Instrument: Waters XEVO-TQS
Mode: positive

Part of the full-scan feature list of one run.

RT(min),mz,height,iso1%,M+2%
11.20,167.282,4.9e5,-,-
11.20,429.881,4.5e5,-,-
11.25,395.122,1.8e6,-,-
11.25,395.058,1.3e6,-,-
11.25,117.601,1.2e6,-,-
11.25,421.624,8.9e5,-,-
11.25,421.560,6.9e5,-,-
11.25,508.360,6.7e5,-,-
11.25,253.005,5.8e5,-,-
11.25,506.120,3.9e5,-,-
11.25,351.080,3.8e5,-,-
11.30,395.250,1.3e6,-,-
11.30,514.762,1.0e6,-,-
11.30,507.720,8.1e5,-,-
11.30,148.780,7.9e5,-,-
11.30,200.125,6.4e5,-,-
11.30,422.904,5.5e5,-,-
11.30,430.521,4.7e5,-,-
11.30,423.224,3.5e5,-,-
11.30,466.945,3.5e5,-,-
11.36,422.264,1.2e6,-,-
11.36,394.994,1.1e6,-,-
11.36,148.588,5.6e5,-,-
11.41,421.880,1.4e6,-,-
11.41,120.098,8.9e5,-,-
11.41,278.869,8.2e5,-,-
11.41,351.016,5.4e5,-,-
11.41,555.664,4.8e5,-,-
11.41,514.442,4.4e5,-,-
11.41,423.288,3.9e5,-,-
11.46,395.186,1.7e6,-,-
11.46,395.314,1.2e6,-,-
11.46,422.008,1.2e6,-,-
11.46,466.177,9.9e5,-,-
11.46,433.018,7.2e5,-,-
11.46,493.766,4.9e5,-,-
11.51,530.636,5.7e5,-,-
11.51,507.464,4.2e5,-,-
11.51,369.772,3.5e5,-,-
11.57,269.138,7.4e5,-,-
11.57,139.945,6.0e5,-,-
11.57,268.498,5.3e5,-,-
11.57,501.191,4.9e5,-,-
11.62,394.738,1.3e6,-,-
11.62,269.202,1.1e6,-,-
11.62,166.642,6.3e5,-,-
11.62,230.599,5.7e5,-,-
11.62,191.290,5.1e5,-,-
11.62,230.663,5.0e5,-,-
11.62,178.742,4.1e5,-,-
11.67,421.816,9.1e5,-,-
11.67,507.592,4.7e5,-,-
11.67,253.133,2.7e5,-,-
11.72,514.698,1.0e6,-,-
11.72,167.154,7.2e5,-,-
11.72,507.976,5.9e5,-,-
11.72,119.906,5.1e5,-,-
11.72,423.352,3.5e5,-,-
11.78,493.254,6.7e5,-,-
11.78,493.510,3.9e5,-,-
11.83,395.314,1.3e6,-,-
11.83,231.111,1.0e6,-,-
11.83,179.062,9.7e5,-,-
11.83,268.754,8.2e5,-,-
11.83,148.588,7.3e5,-,-
11.83,148.652,6.6e5,-,-
11.83,268.882,6.1e5,-,-
11.83,268.690,4.6e5,-,-
11.88,180.791,5.7e5,-,-
11.88,432.442,4.7e5,-,-
11.94,421.944,1.4e6,-,-
11.94,448.893,1.3e6,-,-
11.94,493.318,5.3e5,-,-
11.94,140.009,5.2e5,-,-
11.94,506.120,3.2e5,-,-
11.99,433.274,5.4e5,-,-
11.99,507.848,4.8e5,-,-
11.99,119.842,4.7e5,-,-
11.99,451.966,2.3e5,-,-
12.04,278.997,1.0e6,-,-
12.04,279.189,6.6e5,-,-
12.04,139.817,6.4e5,-,-
12.09,394.866,1.3e6,-,-
12.09,421.688,1.2e6,-,-
12.09,167.282,9.7e5,-,-
12.09,432.762,9.5e5,-,-
12.09,514.634,9.4e5,-,-
12.09,514.762,7.5e5,-,-
12.09,167.218,6.3e5,-,-
12.09,396.274,5.6e5,-,-
12.09,491.205,5.5e5,-,-
12.09,507.784,4.8e5,-,-
12.09,179.190,3.0e5,-,-
12.15,394.738,1.3e6,-,-
12.15,268.818,6.6e5,-,-
12.15,422.648,3.9e5,-,-
12.15,514.506,3.0e5,-,-
12.20,231.303,9.1e5,-,-
12.20,422.520,7.4e5,-,-
12.20,432.698,3.3e5,-,-
